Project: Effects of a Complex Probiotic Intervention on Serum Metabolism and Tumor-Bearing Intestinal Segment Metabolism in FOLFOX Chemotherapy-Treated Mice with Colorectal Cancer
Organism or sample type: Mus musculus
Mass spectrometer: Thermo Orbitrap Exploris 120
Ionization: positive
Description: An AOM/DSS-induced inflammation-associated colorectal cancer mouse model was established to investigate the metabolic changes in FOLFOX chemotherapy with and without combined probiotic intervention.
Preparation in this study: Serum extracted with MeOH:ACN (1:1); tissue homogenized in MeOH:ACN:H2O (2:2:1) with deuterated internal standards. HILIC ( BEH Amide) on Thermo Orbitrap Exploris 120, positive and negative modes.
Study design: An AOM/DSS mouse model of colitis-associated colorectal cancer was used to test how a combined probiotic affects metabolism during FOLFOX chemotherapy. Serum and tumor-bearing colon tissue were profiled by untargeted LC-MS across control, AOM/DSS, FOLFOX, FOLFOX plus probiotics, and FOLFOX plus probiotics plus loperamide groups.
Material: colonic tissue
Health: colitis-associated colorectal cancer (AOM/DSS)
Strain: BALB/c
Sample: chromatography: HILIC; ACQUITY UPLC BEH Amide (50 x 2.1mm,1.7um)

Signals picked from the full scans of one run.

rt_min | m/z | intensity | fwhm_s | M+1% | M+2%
0.84 | 97.076 | 5.2e5 | 32 | - | -
0.84 | 87.055 | 4.9e5 | 27 | - | -
0.84 | 100.076 | 2.4e5 | 33 | - | -
0.84 | 622.444 | 1.8e5 | 9 | - | -
0.85 | 467.277 | 1.9e6 | 10 | 25 | 5
0.85 | 199.080 | 1.2e6 | 4 | - | -
0.85 | 145.072 | 1.0e6 | 4 | - | -
0.85 | 299.089 | 6.9e5 | 22 | - | -
0.85 | 449.266 | 5.5e5 | 9 | 27 | -
0.85 | 215.054 | 5.3e5 | 4 | - | -
0.85 | 140.118 | 5.3e5 | 29 | - | -
0.85 | 530.345 | 4.6e5 | 10 | 27 | -
0.85 | 313.273 | 4.5e5 | 11 | 20 | -
0.85 | 125.071 | 3.6e5 | 31 | - | -
0.85 | 776.581 | 2.7e5 | 11 | 40 | -
0.85 | 371.229 | 2.6e5 | 14 | - | -
0.85 | 73.040 | 2.6e5 | 5 | - | -
0.85 | 116.045 | 2.5e5 | 4 | - | -
0.85 | 177.098 | 2.0e5 | 3 | - | -
0.85 | 333.069 | 1.6e5 | 10 | - | -
0.85 | 476.333 | 1.5e5 | 3 | - | -
0.85 | 620.428 | 1.4e5 | 8 | - | -
0.85 | 464.285 | 1.3e5 | 24 | - | -
0.86 | 313.154 | 3.9e5 | 10 | - | -
0.86 | 104.992 | 2.9e5 | 25 | - | -
0.86 | 214.253 | 1.9e5 | 13 | - | -
0.86 | 258.145 | 1.6e5 | 3 | - | -
0.86 | 303.166 | 1.4e5 | 4 | - | -
0.86 | 85.040 | 1.4e5 | 3 | - | -
0.87 | 175.082 | 1.9e6 | 4 | - | -
0.87 | 507.269 | 1.2e6 | 10 | 26 | -
0.87 | 197.064 | 1.0e6 | 4 | - | -
0.87 | 235.119 | 6.1e5 | 5 | - | -
0.87 | 103.050 | 4.6e5 | 4 | - | -
0.87 | 88.076 | 4.0e5 | 29 | - | -
0.87 | 260.160 | 3.1e5 | 4 | - | -
0.87 | 213.038 | 3.1e5 | 3 | - | -
0.87 | 158.012 | 1.7e5 | 25 | - | -
0.87 | 115.050 | 1.5e5 | 5 | - | -
0.87 | 388.269 | 1.5e5 | 20 | - | -
0.87 | 300.290 | 1.4e5 | 11 | - | -
0.88 | 523.243 | 8.6e5 | 9 | 25 | 8
0.88 | 128.082 | 2.9e5 | 21 | - | -
0.88 | 104.070 | 1.7e5 | 25 | - | -
0.88 | 340.107 | 1.4e5 | 22 | - | -
0.88 | 151.123 | 1.3e5 | 7 | - | -
0.89 | 318.148 | 1.3e6 | 7 | 15 | -
0.89 | 169.060 | 6.8e5 | 6 | - | -
0.89 | 273.090 | 4.5e5 | 4 | - | -
0.89 | 216.072 | 2.8e5 | 5 | - | -
0.89 | 545.226 | 1.4e5 | 9 | - | -
0.90 | 200.103 | 2.4e6 | 4 | 9 | -
0.90 | 201.087 | 1.6e6 | 4 | 9 | 4
0.90 | 154.097 | 1.1e6 | 5 | - | -
0.90 | 125.038 | 6.5e5 | 3 | - | -
0.90 | 256.069 | 6.4e5 | 4 | - | -
0.90 | 240.095 | 6.3e5 | 3 | - | -
0.90 | 290.134 | 5.5e5 | 5 | - | -
0.90 | 262.140 | 5.1e5 | 5 | - | -
0.90 | 463.282 | 4.0e5 | 25 | - | -
0.90 | 356.104 | 2.8e5 | 5 | - | -
0.90 | 274.093 | 2.0e5 | 20 | - | -
0.90 | 335.193 | 1.8e5 | 4 | - | -
0.90 | 253.093 | 1.6e5 | 5 | - | -
0.90 | 258.279 | 1.5e5 | 7 | - | -
0.90 | 340.130 | 1.4e5 | 6 | - | -
0.91 | 326.088 | 5.4e5 | 9 | 14 | 29
0.91 | 498.319 | 2.3e5 | 23 | - | -
0.91 | 202.180 | 1.5e5 | 7 | - | -
0.91 | 299.135 | 1.5e5 | 5 | - | -
0.91 | 648.338 | 1.4e5 | 5 | - | -
0.92 | 170.092 | 1.1e6 | 12 | - | -
0.92 | 288.155 | 8.4e5 | 6 | 13 | -
0.92 | 172.206 | 5.9e5 | 13 | - | -
0.92 | 126.102 | 2.8e5 | 25 | - | -
0.92 | 326.111 | 2.2e5 | 5 | - | -
0.92 | 341.073 | 2.0e5 | 4 | - | -
0.92 | 310.137 | 1.7e5 | 5 | - | -
0.92 | 174.066 | 1.6e5 | 24 | - | -
0.94 | 183.061 | 3.6e5 | 21 | - | -
0.94 | 121.059 | 2.5e5 | 19 | - | -
0.94 | 357.278 | 2.1e5 | 5 | - | -
0.94 | 566.332 | 2.1e5 | 5 | - | -
0.94 | 377.230 | 1.5e5 | 19 | - | -
0.94 | 271.140 | 1.5e5 | 5 | - | -
0.94 | 173.107 | 1.4e5 | 3 | - | -
0.95 | 594.413 | 4.3e5 | 13 | 38 | -
0.95 | 500.259 | 2.9e5 | 7 | 30 | -
0.95 | 823.547 | 2.2e5 | 5 | - | -
0.95 | 438.358 | 1.9e5 | 3 | - | -
0.95 | 492.345 | 1.6e5 | 9 | - | -
0.95 | 830.650 | 1.6e5 | 3 | - | -
0.95 | 577.221 | 1.6e5 | 9 | - | -
0.96 | 516.233 | 4.1e5 | 8 | 29 | -
0.96 | 142.035 | 2.5e5 | 25 | - | -
0.96 | 188.201 | 2.3e5 | 5 | - | -
0.97 | 317.211 | 4.3e5 | 12 | 20 | -
0.97 | 157.097 | 1.6e5 | 5 | - | -
0.97 | 158.190 | 1.4e5 | 10 | - | -
0.98 | 244.129 | 9.1e5 | 5 | 11 | 13
